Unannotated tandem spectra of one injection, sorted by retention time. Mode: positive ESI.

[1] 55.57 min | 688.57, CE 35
{242.76, 113}
{293.14, 164}
{351.36, 167}
{403.54, 181}
{432.67, 164}
{442.46, 255}
{461.08, 202}
{488.61, 130}
{489.55, 145}
{513.41, 128}
{514.38, 113}
{516.39, 216}
{528.52, 110}
{558.49, 267}
{571.22, 211}
{573.59, 432}
{575.94, 163}
{584.30, 213}
{590.61, 266}
{599.32, 146}
{603.10, 184}
{625.60, 513}
{628.55, 187}
{629.85, 649}
{631.60, 127}
{633.51, 177}
{635.61, 163}
{637.22, 127}
{639.65, 113}
{642.67, 247}
{643.38, 149}
{652.48, 115}
{653.52, 889}
{669.32, 422}
{670.46, 999}
{671.44, 525}

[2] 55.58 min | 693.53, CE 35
{283.21, 27}
{311.31, 23}
{327.20, 84}
{335.52, 19}
{339.08, 21}
{363.43, 82}
{365.08, 70}
{365.68, 25}
{393.46, 20}
{431.11, 21}
{433.36, 24}
{439.27, 44}
{457.27, 23}
{459.47, 33}
{461.61, 21}
{466.37, 20}
{473.58, 20}
{523.55, 39}
{553.59, 21}
{575.54, 179}
{581.36, 24}
{597.55, 999}
{607.36, 31}
{608.40, 25}
{609.34, 32}
{613.62, 19}
{632.39, 21}
{647.52, 37}
{649.83, 32}
{651.71, 32}
{658.91, 20}
{663.49, 162}
{664.45, 267}
{676.81, 110}
{677.63, 317}
{678.49, 64}

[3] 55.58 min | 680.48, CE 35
{331.79, 73}
{359.54, 67}
{365.38, 74}
{390.24, 140}
{399.51, 93}
{429.69, 90}
{458.52, 65}
{465.38, 91}
{466.29, 113}
{467.63, 73}
{478.64, 69}
{479.43, 117}
{482.87, 93}
{492.55, 73}
{506.45, 122}
{510.65, 65}
{521.56, 106}
{550.30, 146}
{560.50, 149}
{563.69, 173}
{566.63, 98}
{589.64, 76}
{594.82, 232}
{595.61, 108}
{606.40, 222}
{616.70, 141}
{617.41, 83}
{619.28, 103}
{620.53, 196}
{624.48, 71}
{634.12, 105}
{649.11, 133}
{650.27, 77}
{661.66, 495}
{662.62, 900}
{663.54, 999}

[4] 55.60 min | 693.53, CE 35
{319.22, 45}
{327.28, 90}
{351.18, 52}
{361.39, 81}
{363.36, 184}
{364.14, 42}
{365.08, 56}
{380.54, 44}
{395.36, 68}
{435.44, 87}
{460.80, 43}
{463.60, 50}
{465.17, 78}
{503.55, 194}
{505.52, 42}
{561.09, 53}
{576.65, 195}
{577.46, 335}
{578.90, 136}
{591.44, 59}
{595.36, 186}
{607.01, 71}
{618.57, 92}
{631.79, 79}
{633.79, 81}
{634.70, 55}
{647.51, 53}
{656.40, 111}
{657.57, 177}
{663.33, 999}
{673.32, 226}
{674.72, 493}
{675.61, 309}
{676.42, 149}
{677.46, 177}
{691.71, 112}

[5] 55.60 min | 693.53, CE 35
{309.18, 43}
{311.59, 42}
{327.37, 116}
{363.38, 381}
{364.35, 102}
{435.08, 32}
{437.41, 32}
{438.55, 33}
{440.25, 27}
{450.62, 45}
{465.32, 76}
{466.91, 33}
{481.42, 49}
{494.93, 30}
{515.82, 34}
{519.88, 28}
{531.05, 33}
{539.57, 43}
{546.70, 28}
{547.51, 32}
{567.57, 34}
{573.37, 58}
{585.94, 41}
{593.12, 70}
{596.60, 83}
{609.45, 55}
{615.98, 56}
{620.47, 31}
{633.72, 80}
{647.27, 45}
{658.71, 29}
{663.31, 999}
{665.76, 45}
{675.60, 300}
{676.59, 179}
{677.63, 58}

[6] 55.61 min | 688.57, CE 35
{256.64, 92}
{298.19, 98}
{359.25, 154}
{375.32, 113}
{377.50, 112}
{381.35, 99}
{401.81, 94}
{432.09, 227}
{433.28, 109}
{440.26, 96}
{460.63, 109}
{514.98, 135}
{516.48, 148}
{544.47, 118}
{547.28, 104}
{556.52, 139}
{559.39, 109}
{573.04, 122}
{574.66, 133}
{588.45, 98}
{590.67, 462}
{599.69, 197}
{602.50, 107}
{603.37, 103}
{626.83, 150}
{627.59, 129}
{628.77, 250}
{629.60, 495}
{630.69, 168}
{642.92, 334}
{652.81, 298}
{653.58, 999}
{669.75, 147}
{670.67, 746}
{671.54, 460}
{672.71, 95}

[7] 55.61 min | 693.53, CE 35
{267.52, 19}
{269.24, 20}
{312.36, 33}
{326.82, 22}
{327.50, 89}
{347.35, 28}
{363.51, 44}
{364.59, 50}
{365.42, 44}
{397.47, 29}
{415.49, 18}
{433.43, 37}
{439.43, 47}
{465.37, 24}
{467.49, 27}
{547.38, 23}
{563.06, 28}
{567.51, 27}
{575.60, 223}
{581.83, 24}
{597.08, 290}
{597.73, 999}
{607.32, 39}
{621.68, 21}
{635.47, 80}
{637.18, 18}
{638.04, 27}
{647.40, 28}
{649.49, 29}
{650.87, 37}
{659.77, 23}
{663.38, 478}
{664.39, 265}
{676.67, 126}
{677.60, 472}
{678.57, 25}

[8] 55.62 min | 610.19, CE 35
{221.22, 46}
{251.10, 12}
{267.13, 158}
{269.17, 10}
{281.11, 77}
{284.98, 31}
{298.74, 15}
{353.30, 13}
{355.12, 999}
{371.08, 46}
{415.16, 25}
{489.04, 16}
{577.00, 23}
{591.49, 15}
{593.11, 20}

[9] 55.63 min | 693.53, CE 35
{267.07, 100}
{313.22, 85}
{327.35, 99}
{363.36, 259}
{409.45, 86}
{431.52, 86}
{463.56, 145}
{475.10, 76}
{523.43, 74}
{527.39, 74}
{571.55, 107}
{573.47, 76}
{576.60, 198}
{577.48, 282}
{587.99, 83}
{593.57, 90}
{595.46, 156}
{607.03, 244}
{609.53, 119}
{616.44, 79}
{619.45, 96}
{629.06, 134}
{631.46, 219}
{632.55, 94}
{634.76, 80}
{656.93, 140}
{657.81, 267}
{658.55, 150}
{659.77, 83}
{662.87, 169}
{663.56, 999}
{666.78, 81}
{674.05, 794}
{675.35, 892}
{676.48, 142}
{677.64, 248}

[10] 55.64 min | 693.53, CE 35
{236.23, 41}
{311.39, 62}
{327.32, 89}
{350.59, 65}
{359.31, 51}
{361.85, 43}
{363.26, 482}
{364.31, 70}
{385.28, 32}
{397.32, 38}
{421.56, 30}
{437.57, 29}
{465.51, 101}
{470.41, 40}
{489.41, 46}
{505.38, 28}
{511.71, 29}
{561.43, 53}
{575.94, 64}
{578.49, 60}
{591.49, 29}
{595.73, 63}
{596.49, 31}
{607.36, 66}
{609.44, 62}
{631.14, 64}
{633.54, 39}
{634.55, 37}
{648.59, 49}
{649.53, 60}
{663.36, 999}
{666.59, 61}
{675.46, 272}
{676.20, 108}
{677.00, 347}
{677.78, 97}

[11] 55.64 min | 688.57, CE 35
{309.31, 221}
{351.73, 109}
{359.42, 221}
{363.78, 111}
{382.46, 120}
{424.92, 144}
{482.51, 105}
{494.89, 116}
{500.43, 122}
{504.41, 122}
{518.26, 122}
{530.01, 142}
{558.54, 125}
{569.80, 166}
{573.76, 195}
{588.14, 154}
{590.46, 357}
{600.58, 462}
{603.74, 106}
{613.66, 182}
{614.41, 254}
{615.06, 173}
{616.16, 106}
{625.25, 213}
{626.14, 231}
{627.52, 150}
{628.79, 451}
{629.48, 450}
{630.74, 185}
{641.97, 256}
{644.70, 160}
{653.47, 816}
{668.52, 138}
{669.67, 374}
{670.61, 999}
{671.49, 227}

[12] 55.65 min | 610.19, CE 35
{221.15, 44}
{251.07, 13}
{267.13, 159}
{281.18, 98}
{285.03, 45}
{298.76, 14}
{355.18, 999}
{371.09, 51}
{415.07, 22}
{489.10, 12}
{576.93, 24}
{591.51, 22}
{592.57, 14}

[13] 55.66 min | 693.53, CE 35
{309.50, 13}
{311.34, 44}
{327.41, 72}
{337.25, 19}
{339.71, 12}
{363.32, 39}
{364.57, 57}
{365.60, 26}
{393.75, 13}
{406.94, 18}
{409.66, 22}
{439.31, 29}
{441.33, 19}
{463.40, 18}
{467.49, 28}
{523.43, 19}
{537.39, 16}
{575.55, 217}
{581.69, 12}
{595.41, 17}
{597.53, 999}
{607.41, 39}
{608.50, 22}
{621.23, 15}
{635.50, 55}
{637.79, 26}
{639.19, 26}
{647.40, 17}
{648.82, 13}
{649.42, 18}
{650.63, 13}
{663.39, 290}
{664.38, 175}
{676.81, 129}
{677.65, 275}
{678.64, 43}

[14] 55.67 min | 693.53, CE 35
{247.07, 51}
{263.42, 48}
{327.36, 59}
{351.28, 57}
{353.48, 73}
{363.23, 266}
{373.48, 60}
{427.38, 100}
{435.49, 94}
{437.41, 87}
{463.36, 77}
{469.34, 66}
{475.35, 55}
{497.33, 71}
{505.63, 54}
{517.44, 67}
{521.53, 64}
{531.66, 51}
{576.70, 88}
{577.56, 181}
{595.57, 156}
{603.71, 70}
{604.83, 63}
{609.63, 55}
{632.71, 71}
{633.55, 119}
{647.73, 69}
{656.63, 77}
{657.57, 145}
{658.40, 96}
{663.39, 999}
{673.74, 211}
{674.68, 314}
{675.48, 352}
{676.38, 179}
{677.59, 163}

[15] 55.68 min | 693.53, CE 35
{249.18, 45}
{309.27, 34}
{327.28, 121}
{333.33, 63}
{363.30, 337}
{364.47, 122}
{389.35, 27}
{417.50, 24}
{427.51, 51}
{429.20, 26}
{438.57, 40}
{465.44, 36}
{466.56, 33}
{467.77, 21}
{504.53, 29}
{506.36, 36}
{521.66, 25}
{547.74, 26}
{551.67, 32}
{563.62, 22}
{573.70, 49}
{574.69, 37}
{581.95, 32}
{587.63, 24}
{596.38, 59}
{607.23, 90}
{609.42, 86}
{620.63, 32}
{631.38, 44}
{634.43, 29}
{638.07, 26}
{649.41, 61}
{663.47, 999}
{675.51, 275}
{676.59, 182}
{677.56, 107}

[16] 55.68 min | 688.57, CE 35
{238.64, 112}
{295.26, 202}
{328.59, 165}
{359.24, 249}
{416.06, 113}
{425.37, 128}
{432.22, 128}
{461.36, 137}
{503.51, 139}
{517.17, 202}
{539.37, 112}
{551.36, 126}
{556.28, 151}
{558.45, 149}
{572.43, 281}
{573.47, 164}
{587.37, 134}
{590.72, 275}
{599.52, 272}
{601.82, 131}
{612.63, 204}
{625.80, 286}
{626.55, 216}
{627.94, 235}
{628.66, 371}
{629.55, 661}
{630.65, 193}
{631.55, 141}
{641.67, 144}
{642.83, 310}
{644.06, 120}
{653.52, 579}
{656.41, 249}
{669.60, 396}
{670.72, 999}
{671.53, 299}

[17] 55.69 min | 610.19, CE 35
{221.23, 41}
{267.06, 167}
{281.18, 80}
{284.99, 38}
{298.85, 13}
{355.09, 999}
{371.16, 46}
{415.09, 22}
{489.04, 13}
{576.92, 22}
{592.73, 15}

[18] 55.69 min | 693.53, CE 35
{311.54, 57}
{327.32, 113}
{349.20, 17}
{363.49, 35}
{364.36, 60}
{365.56, 19}
{407.40, 24}
{415.32, 12}
{431.32, 14}
{439.32, 16}
{447.34, 14}
{451.18, 12}
{463.21, 12}
{467.36, 27}
{495.15, 12}
{549.61, 16}
{575.56, 307}
{579.75, 13}
{582.90, 15}
{597.58, 999}
{607.35, 33}
{609.25, 13}
{631.94, 19}
{633.57, 12}
{635.57, 19}
{637.50, 49}
{647.46, 33}
{649.56, 19}
{650.95, 14}
{651.65, 22}
{659.50, 30}
{663.42, 418}
{664.44, 144}
{676.77, 46}
{677.57, 403}
{678.55, 21}

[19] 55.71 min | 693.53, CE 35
{277.37, 41}
{339.66, 58}
{363.32, 162}
{364.28, 75}
{378.98, 49}
{419.19, 59}
{437.46, 67}
{460.99, 39}
{463.52, 81}
{464.94, 50}
{491.71, 45}
{503.42, 79}
{533.54, 71}
{559.79, 47}
{560.77, 62}
{573.80, 51}
{576.45, 196}
{577.61, 192}
{578.65, 56}
{591.42, 67}
{595.48, 126}
{603.66, 53}
{619.53, 41}
{629.49, 50}
{633.38, 77}
{645.57, 54}
{648.45, 49}
{649.27, 48}
{656.57, 55}
{657.51, 190}
{663.36, 999}
{673.63, 88}
{674.45, 203}
{675.35, 448}
{676.34, 108}
{677.61, 231}

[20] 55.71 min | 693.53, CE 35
{221.19, 41}
{263.29, 32}
{295.18, 39}
{311.49, 34}
{324.45, 90}
{327.22, 93}
{339.51, 55}
{363.38, 416}
{364.30, 99}
{378.51, 41}
{384.38, 38}
{389.35, 29}
{405.56, 53}
{433.75, 37}
{437.21, 61}
{447.54, 45}
{450.84, 42}
{465.52, 52}
{466.39, 42}
{496.82, 40}
{502.72, 28}
{509.47, 38}
{576.35, 27}
{595.59, 61}
{596.72, 87}
{597.50, 26}
{605.65, 26}
{607.31, 128}
{609.31, 55}
{636.50, 50}
{648.53, 60}
{649.35, 33}
{663.27, 999}
{675.61, 305}
{676.79, 135}
{677.60, 191}

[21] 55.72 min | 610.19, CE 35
{221.21, 47}
{251.14, 13}
{265.17, 11}
{267.15, 149}
{269.18, 11}
{281.06, 86}
{285.08, 37}
{298.58, 14}
{355.11, 999}
{370.94, 49}
{415.08, 17}
{488.98, 19}
{576.88, 20}
{591.56, 18}
{592.85, 22}

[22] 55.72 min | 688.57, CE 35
{325.39, 94}
{370.03, 143}
{393.35, 108}
{425.62, 87}
{433.58, 94}
{458.77, 106}
{474.14, 96}
{484.43, 85}
{497.69, 86}
{501.05, 153}
{501.77, 100}
{513.61, 82}
{516.77, 118}
{517.67, 105}
{527.68, 96}
{530.57, 95}
{558.17, 198}
{573.84, 93}
{586.52, 87}
{588.70, 152}
{590.54, 633}
{599.55, 468}
{601.38, 96}
{602.63, 93}
{603.73, 156}
{625.64, 85}
{627.57, 227}
{629.59, 392}
{630.74, 383}
{641.71, 202}
{643.79, 171}
{644.76, 115}
{653.46, 775}
{669.80, 999}
{670.62, 855}
{671.30, 387}

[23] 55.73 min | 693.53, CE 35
{311.49, 25}
{319.38, 15}
{327.36, 89}
{328.30, 20}
{339.49, 19}
{363.48, 42}
{364.43, 50}
{365.48, 43}
{407.51, 17}
{439.32, 30}
{443.43, 22}
{465.55, 24}
{466.65, 22}
{467.55, 23}
{507.19, 18}
{509.52, 17}
{521.16, 20}
{537.23, 15}
{565.27, 20}
{575.59, 215}
{581.27, 20}
{591.43, 26}
{597.48, 999}
{598.20, 20}
{606.93, 17}
{608.34, 29}
{621.46, 20}
{635.46, 29}
{649.15, 25}
{661.52, 20}
{663.33, 307}
{664.27, 125}
{676.07, 20}
{676.91, 109}
{677.65, 276}
{678.64, 25}

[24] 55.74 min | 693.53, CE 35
{327.53, 63}
{339.20, 43}
{349.52, 47}
{361.25, 39}
{363.40, 164}
{393.44, 43}
{404.48, 70}
{446.72, 46}
{475.52, 48}
{537.60, 53}
{555.63, 47}
{561.01, 59}
{563.68, 43}
{573.35, 47}
{574.39, 42}
{576.65, 179}
{577.58, 245}
{578.65, 91}
{582.50, 43}
{591.68, 41}
{595.60, 77}
{603.74, 40}
{607.06, 136}
{617.45, 71}
{629.54, 59}
{631.56, 162}
{633.14, 98}
{634.29, 44}
{656.45, 60}
{657.43, 166}
{663.37, 999}
{673.35, 205}
{674.34, 251}
{675.48, 712}
{676.69, 191}
{677.58, 116}

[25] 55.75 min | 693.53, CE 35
{249.30, 61}
{310.26, 69}
{327.29, 459}
{363.44, 881}
{364.37, 289}
{381.29, 60}
{394.41, 55}
{405.28, 58}
{407.45, 53}
{409.52, 65}
{437.34, 236}
{439.32, 72}
{441.57, 72}
{447.77, 144}
{465.60, 217}
{506.39, 83}
{507.66, 89}
{526.56, 69}
{573.77, 106}
{575.74, 74}
{577.80, 101}
{588.40, 88}
{593.46, 68}
{595.60, 382}
{596.67, 298}
{606.63, 147}
{619.45, 86}
{633.73, 191}
{649.49, 67}
{658.65, 149}
{663.42, 999}
{665.49, 114}
{666.86, 68}
{675.65, 759}
{676.68, 387}
{677.63, 178}

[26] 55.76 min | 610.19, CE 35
{221.16, 44}
{250.92, 13}
{267.06, 152}
{281.16, 95}
{284.89, 38}
{298.96, 13}
{355.14, 999}
{370.93, 51}
{415.04, 21}
{489.02, 15}
{576.93, 23}
{591.53, 17}
{592.67, 18}

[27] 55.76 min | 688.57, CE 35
{324.35, 334}
{345.11, 125}
{362.41, 136}
{365.58, 293}
{432.24, 156}
{436.27, 156}
{439.58, 121}
{444.46, 131}
{463.55, 137}
{477.38, 122}
{485.65, 156}
{497.90, 124}
{499.40, 192}
{502.35, 124}
{513.57, 147}
{517.27, 177}
{531.86, 264}
{545.18, 138}
{561.63, 129}
{573.66, 309}
{576.55, 117}
{590.37, 616}
{599.65, 126}
{603.40, 127}
{625.82, 161}
{628.49, 389}
{629.87, 393}
{630.77, 562}
{643.47, 183}
{652.39, 163}
{653.60, 769}
{660.56, 229}
{667.89, 123}
{669.15, 300}
{670.56, 999}
{671.49, 599}

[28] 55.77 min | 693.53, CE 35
{311.43, 39}
{327.33, 120}
{339.57, 20}
{363.32, 62}
{364.29, 54}
{365.30, 38}
{431.17, 24}
{435.42, 18}
{439.46, 39}
{443.44, 20}
{457.40, 17}
{464.76, 20}
{466.41, 16}
{475.43, 18}
{479.39, 17}
{481.31, 16}
{503.87, 17}
{507.59, 15}
{551.49, 16}
{561.50, 28}
{565.29, 18}
{575.49, 246}
{595.78, 18}
{597.48, 999}
{607.29, 59}
{610.15, 16}
{634.72, 39}
{635.76, 21}
{637.58, 18}
{649.68, 16}
{659.66, 20}
{663.41, 358}
{664.39, 177}
{677.02, 147}
{677.64, 379}
{678.66, 68}

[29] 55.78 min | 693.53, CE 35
{283.22, 146}
{307.22, 64}
{327.33, 56}
{363.38, 183}
{364.25, 79}
{429.56, 67}
{433.59, 59}
{457.58, 62}
{461.50, 56}
{463.76, 75}
{475.72, 91}
{504.62, 65}
{521.68, 82}
{533.12, 51}
{537.57, 65}
{545.95, 111}
{559.64, 99}
{573.47, 81}
{576.78, 322}
{577.66, 437}
{595.70, 164}
{607.29, 131}
{617.59, 133}
{631.69, 59}
{633.67, 75}
{637.81, 80}
{647.20, 136}
{648.64, 85}
{657.39, 226}
{663.46, 999}
{673.97, 219}
{674.90, 495}
{675.63, 455}
{676.50, 119}
{677.73, 221}
{691.65, 121}

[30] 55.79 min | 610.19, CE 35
{221.09, 48}
{267.09, 163}
{281.22, 81}
{284.98, 37}
{298.77, 12}
{355.13, 999}
{371.02, 49}
{415.08, 20}
{576.96, 19}
{591.51, 14}
{592.63, 14}

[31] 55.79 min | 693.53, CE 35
{209.15, 27}
{210.20, 26}
{256.23, 27}
{263.48, 48}
{324.33, 31}
{327.33, 134}
{339.40, 39}
{357.25, 17}
{363.36, 162}
{394.03, 22}
{429.86, 41}
{440.54, 23}
{463.26, 25}
{466.55, 22}
{474.13, 19}
{490.50, 45}
{507.54, 18}
{521.60, 26}
{528.55, 24}
{562.45, 30}
{563.39, 27}
{596.75, 73}
{607.37, 43}
{610.69, 30}
{623.18, 29}
{631.62, 55}
{634.65, 34}
{649.22, 37}
{649.86, 39}
{650.95, 23}
{659.12, 22}
{663.30, 999}
{674.37, 31}
{675.63, 148}
{676.60, 150}
{677.69, 103}

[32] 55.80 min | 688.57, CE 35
{319.76, 138}
{328.40, 95}
{354.53, 112}
{358.93, 192}
{430.74, 114}
{433.32, 164}
{440.45, 157}
{475.38, 97}
{481.43, 109}
{507.86, 93}
{537.92, 97}
{556.24, 164}
{558.38, 135}
{559.39, 117}
{589.33, 142}
{590.53, 359}
{600.74, 394}
{602.71, 164}
{614.41, 140}
{617.42, 112}
{626.28, 236}
{627.52, 212}
{628.61, 281}
{629.62, 435}
{630.53, 346}
{631.54, 218}
{635.40, 329}
{643.45, 179}
{647.40, 92}
{651.76, 193}
{653.15, 821}
{653.89, 228}
{654.62, 136}
{669.68, 568}
{670.77, 999}
{671.62, 357}

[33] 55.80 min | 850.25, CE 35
{266.99, 107}
{281.11, 136}
{340.99, 85}
{355.04, 694}
{370.98, 176}
{428.99, 133}
{437.52, 68}
{444.95, 182}
{447.59, 61}
{482.44, 276}
{483.43, 345}
{484.54, 44}
{519.25, 63}
{561.46, 50}
{576.52, 54}
{618.33, 56}
{663.54, 76}
{669.03, 102}
{669.67, 96}
{670.77, 78}
{677.82, 42}
{687.74, 86}
{689.98, 92}
{691.86, 81}
{737.38, 46}
{747.65, 57}
{764.62, 75}
{765.51, 158}
{781.39, 216}
{788.40, 115}
{789.77, 70}
{814.62, 999}
{819.83, 50}
{831.64, 298}
{832.67, 221}
{833.62, 58}

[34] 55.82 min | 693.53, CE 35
{278.24, 72}
{327.21, 120}
{349.10, 55}
{363.32, 212}
{399.22, 56}
{407.28, 57}
{423.39, 49}
{426.34, 48}
{463.48, 120}
{465.50, 112}
{489.38, 62}
{505.39, 104}
{523.52, 52}
{537.27, 62}
{546.54, 62}
{574.47, 71}
{576.51, 126}
{577.62, 334}
{578.60, 87}
{607.27, 104}
{616.93, 60}
{633.41, 62}
{634.35, 168}
{646.52, 85}
{649.42, 124}
{656.65, 60}
{657.53, 157}
{661.31, 52}
{663.43, 999}
{672.18, 47}
{673.31, 135}
{674.36, 435}
{675.40, 843}
{676.40, 124}
{677.39, 260}
{691.38, 79}

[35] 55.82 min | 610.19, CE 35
{221.11, 49}
{251.20, 16}
{267.18, 157}
{269.15, 12}
{281.14, 80}
{284.95, 33}
{298.91, 15}
{355.08, 999}
{371.13, 47}
{415.16, 21}
{489.00, 15}
{577.00, 17}

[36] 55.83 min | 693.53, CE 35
{205.33, 41}
{269.54, 24}
{282.94, 26}
{327.26, 172}
{345.41, 41}
{363.39, 505}
{364.36, 55}
{388.50, 25}
{399.71, 40}
{404.46, 41}
{413.81, 26}
{439.62, 26}
{441.46, 22}
{448.22, 30}
{461.28, 44}
{462.59, 35}
{490.22, 25}
{501.58, 52}
{505.49, 68}
{520.53, 40}
{566.38, 24}
{572.72, 53}
{595.36, 56}
{596.43, 59}
{599.93, 26}
{603.53, 32}
{616.52, 31}
{620.60, 75}
{633.79, 79}
{648.56, 54}
{649.54, 35}
{663.36, 999}
{675.45, 309}
{676.54, 140}
{677.58, 177}
{678.49, 45}

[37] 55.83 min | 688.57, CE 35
{324.36, 211}
{357.54, 231}
{359.45, 286}
{367.42, 182}
{403.13, 159}
{410.13, 215}
{415.36, 180}
{429.40, 283}
{432.71, 237}
{475.91, 184}
{481.55, 166}
{517.48, 308}
{573.58, 159}
{574.99, 169}
{576.02, 194}
{590.44, 336}
{599.57, 248}
{600.50, 187}
{602.69, 177}
{603.57, 194}
{610.82, 211}
{625.71, 282}
{626.76, 213}
{628.90, 469}
{629.66, 364}
{630.74, 408}
{639.86, 208}
{641.75, 318}
{643.18, 517}
{644.30, 265}
{652.99, 611}
{653.68, 752}
{669.65, 999}
{670.50, 837}
{671.51, 453}
{672.19, 164}

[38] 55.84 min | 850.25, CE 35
{251.04, 112}
{267.10, 132}
{281.11, 198}
{325.35, 84}
{341.04, 144}
{355.18, 825}
{371.00, 162}
{429.06, 105}
{445.19, 135}
{465.43, 105}
{482.32, 428}
{483.36, 340}
{503.01, 330}
{511.74, 80}
{518.89, 113}
{542.86, 80}
{576.74, 112}
{586.53, 132}
{637.20, 173}
{648.41, 89}
{649.76, 100}
{669.77, 96}
{687.69, 149}
{703.46, 93}
{719.59, 119}
{731.75, 111}
{761.39, 119}
{763.64, 96}
{764.51, 193}
{775.67, 81}
{781.14, 196}
{788.91, 115}
{789.62, 92}
{814.59, 999}
{831.68, 447}
{832.52, 187}

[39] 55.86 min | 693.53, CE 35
{283.37, 67}
{311.46, 79}
{313.18, 70}
{349.38, 72}
{361.38, 80}
{363.45, 120}
{382.95, 84}
{407.26, 87}
{463.51, 150}
{465.43, 94}
{493.57, 67}
{517.44, 74}
{560.50, 76}
{573.86, 132}
{576.74, 188}
{577.53, 253}
{578.54, 85}
{593.66, 78}
{595.45, 110}
{605.53, 94}
{607.55, 65}
{617.44, 66}
{631.29, 116}
{633.32, 168}
{650.10, 73}
{657.43, 359}
{658.68, 95}
{661.13, 93}
{663.45, 999}
{673.52, 358}
{674.23, 247}
{675.07, 943}
{675.74, 296}
{676.62, 217}
{677.62, 174}
{691.70, 165}

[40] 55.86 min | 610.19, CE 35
{221.11, 48}
{251.14, 12}
{267.08, 167}
{281.15, 82}
{284.95, 42}
{298.77, 12}
{355.10, 999}
{370.97, 51}
{415.12, 21}
{489.06, 14}
{577.04, 23}
{591.45, 13}
{592.84, 22}

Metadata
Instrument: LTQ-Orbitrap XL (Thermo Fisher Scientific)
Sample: a blank or control run
Study: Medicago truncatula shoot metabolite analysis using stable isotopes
